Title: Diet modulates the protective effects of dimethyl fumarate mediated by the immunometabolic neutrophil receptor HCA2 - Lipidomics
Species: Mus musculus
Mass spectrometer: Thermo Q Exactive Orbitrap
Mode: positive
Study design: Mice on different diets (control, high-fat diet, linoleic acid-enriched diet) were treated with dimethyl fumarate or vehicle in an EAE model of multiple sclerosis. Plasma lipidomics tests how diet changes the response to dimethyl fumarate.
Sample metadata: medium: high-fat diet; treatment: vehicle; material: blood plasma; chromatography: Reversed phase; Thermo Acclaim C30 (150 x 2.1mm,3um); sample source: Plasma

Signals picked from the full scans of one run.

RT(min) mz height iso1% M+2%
20.52 1005.787 8.6e6 70 -
20.52 808.738 7.4e6 47 -
20.52 980.773 4.9e6 - -
20.52 1861.521 3.3e6 - -
20.52 782.722 2.6e6 - -
20.57 651.534 7.3e6 49 -
20.57 891.741 7.2e6 - -
20.57 1767.529 5.7e6 109 87
20.57 966.824 5.2e6 - -
20.57 589.519 4.2e6 - -
20.57 561.487 3.8e6 - -
20.57 962.814 3.4e6 - -
20.57 1798.499 3.4e6 - -
20.57 653.548 3.4e6 56 -
20.57 958.786 1.6e6 - -
20.62 1862.534 6.5e6 99 66
20.62 1857.580 6.3e6 119 61
20.62 1077.928 4.9e6 83 -
20.62 909.779 4.6e6 - -
20.62 954.828 4.3e6 - -
20.62 1793.548 3.2e6 103 99
20.65 1735.471 1.1e7 - -
20.65 981.785 7.8e6 63 -
20.65 1051.915 4.4e6 67 -
20.70 1684.456 1.0e7 103 -
20.70 827.710 8.7e6 - -
20.70 831.742 4.5e6 - -
20.74 900.681 8.5e6 - -
20.74 942.824 6.6e6 59 -
20.79 875.904 5.7e6 - -
20.79 839.745 4.9e6 - -
20.79 895.717 4.8e6 - -
20.79 947.726 4.3e6 - -
20.83 938.816 9.8e6 66 -
20.83 973.740 4.3e6 - -
20.88 1835.593 9.4e6 120 92
20.88 1720.535 6.7e6 61 -
20.88 1745.551 6.6e6 - -
20.88 1028.860 6.2e6 76 -
20.88 926.719 6.2e6 - -
20.88 1747.562 4.6e6 - -
20.88 911.802 4.0e6 - -
20.92 653.550 1.1e7 - -
20.92 589.518 9.7e6 - -
20.92 930.827 9.4e6 - -
20.92 1840.549 8.2e6 102 79
20.92 563.502 7.6e6 - -
20.92 810.756 6.2e6 - -
20.92 1771.567 5.6e6 - -
20.92 921.729 3.7e6 - -
20.92 688.601 3.5e6 - -
20.97 702.617 9.4e6 - -
20.97 936.805 4.1e6 - -
20.97 967.847 3.1e6 - -
20.97 1863.624 2.5e6 - -
21.02 1817.549 1.1e7 71 -
21.02 697.591 5.9e6 - -
21.02 1748.566 3.8e6 - -
21.02 1030.875 3.3e6 53 -
21.06 897.731 4.1e6 - -
21.06 975.761 3.6e6 - -
21.06 1844.577 2.6e6 - -
21.06 858.792 2.5e6 - -
21.06 847.759 1.2e6 - -
21.11 903.913 1.0e7 - -
21.11 631.565 8.9e6 46 -
21.11 943.845 7.9e6 - -
21.11 884.766 7.2e6 - -
21.11 1717.517 7.2e6 - -
21.11 878.897 5.3e6 - -
21.11 903.701 3.9e6 - -
21.11 945.847 2.8e6 - -
21.11 830.728 1.9e6 - -
21.11 339.289 1.7e6 - -
21.14 1079.946 4.5e6 64 -
21.14 669.558 4.0e6 - -
21.14 966.846 3.1e6 - -
21.19 960.804 4.1e6 - -
21.19 986.823 1.8e6 - -
21.19 897.776 1.4e6 - -
21.23 299.273 3.3e6 - -
21.23 288.276 3.0e6 - -
21.23 369.425 1.9e6 - -
21.23 1032.897 1.7e6 - -
21.23 369.272 1.7e6 - -
21.23 565.518 1.3e6 - -
21.27 257.226 7.2e6 23 -
21.27 259.241 6.9e6 28 -
21.27 313.288 6.1e6 - -
21.27 340.796 5.5e6 52 -
21.27 341.047 5.2e6 - -
21.27 2714.325 3.4e6 82 68
21.27 839.788 3.3e6 - -
21.27 2709.368 2.7e6 122 -
21.27 261.257 2.6e6 - -
21.27 921.789 2.3e6 - -
21.32 2040.734 9.7e6 140 -
21.32 1006.881 5.5e6 71 -
21.32 1325.193 3.0e6 97 -
21.32 678.620 2.5e6 - -
21.32 711.547 1.9e6 - -
21.32 968.865 1.7e6 93 -
21.36 942.849 8.4e6 - -
21.36 537.524 3.3e6 - -
21.41 1327.200 1.0e7 - -
21.41 710.592 9.4e6 - -
21.41 961.820 6.6e6 54 -
21.41 305.247 4.5e6 - -
21.46 1942.717 1.1e7 148 -
21.46 1886.736 8.4e6 - -
21.46 1988.784 6.5e6 147 -
21.46 1945.739 6.4e6 - -
21.46 645.557 4.6e6 - -
21.46 1268.130 4.3e6 101 -
21.46 724.606 4.2e6 - -
21.46 1246.150 3.9e6 79 -
21.46 912.839 1.0e6 - -
21.50 328.796 6.7e6 45 -
21.50 329.047 5.7e6 - -
21.50 1314.994 5.2e6 - -
21.50 369.389 2.9e6 - -
21.50 2015.810 2.5e6 145 76
21.50 301.288 2.2e6 - -
21.50 327.304 2.0e6 - -
21.50 271.241 1.5e6 - -
21.50 386.377 1.5e6 - -
21.55 666.571 8.9e6 - -
21.55 1315.370 8.3e6 - -
21.55 273.257 7.0e6 - -
21.55 893.836 3.5e6 - -
21.55 674.582 3.5e6 - -
21.55 369.320 3.2e6 - -
21.55 2617.339 3.1e6 196 -
21.55 285.257 3.0e6 - -
21.55 647.576 1.9e6 - -
21.55 314.291 1.7e6 - -
21.60 698.592 1.0e7 - -
21.60 918.847 8.5e6 72 -
21.60 944.862 6.3e6 74 -
21.60 836.806 4.2e6 - -
21.60 563.540 3.0e6 - -
21.60 1394.246 1.6e6 - -
21.60 725.615 1.1e6 - -
21.64 888.838 8.8e6 57 -
21.64 1347.177 8.6e6 117 -
21.64 723.604 7.2e6 - -
21.64 1355.231 7.2e6 85 -
21.64 565.555 6.5e6 37 -
21.64 1953.795 6.1e6 78 -
21.64 589.555 6.0e6 43 -
21.64 1031.950 4.6e6 - -
21.64 1980.814 4.5e6 - -
21.64 1995.761 3.5e6 96 -
21.64 893.793 2.2e6 - -
21.64 856.811 1.6e6 - -
21.64 687.548 8.7e5 - -
21.69 970.879 9.7e6 73 -
21.69 912.806 6.9e6 - -
21.69 914.854 6.0e6 79 -
21.69 867.778 4.6e6 - -
21.69 1008.896 4.4e6 66 -
21.69 654.618 3.9e6 - -
21.69 633.582 3.7e6 - -
21.69 652.610 3.1e6 - -
21.69 1993.833 3.0e6 - -
21.69 1927.782 2.7e6 - -
21.69 1312.186 1.7e6 - -
21.69 381.351 1.6e6 - -
21.69 1081.958 1.5e6 64 -
21.69 372.371 1.5e6 - -
21.69 2005.824 1.1e6 - -
21.73 659.598 5.4e6 44 -
21.73 1359.256 4.4e6 42 20
21.73 607.566 4.2e6 - -
21.73 661.613 3.6e6 43 37
21.73 940.869 2.7e6 64 -
21.73 1045.964 2.2e6 75 -
21.73 635.597 2.1e6 - -
21.73 576.506 9.9e5 - -
21.73 1181.042 9.6e5 - -
21.79 989.850 8.0e6 70 -
21.79 858.827 3.2e6 54 -
21.79 894.848 1.8e6 51 -
21.83 946.879 5.4e6 70 -
21.83 920.862 3.5e6 59 -
21.83 1968.817 3.2e6 - -
21.83 1025.988 3.1e6 - -
21.83 832.812 2.6e6 - -
21.83 643.599 1.9e6 - -
21.83 658.651 1.5e6 - -
21.83 1995.849 1.5e6 - -
21.83 679.626 1.4e6 - -
21.83 966.886 1.2e6 - -
21.83 977.846 7.1e5 - -
21.88 674.671 8.6e6 - -
21.88 972.895 6.9e6 68 -
21.88 864.836 6.0e6 53 -
21.88 287.273 5.5e6 - -
21.88 651.607 5.3e6 - -
21.88 591.571 5.2e6 44 -
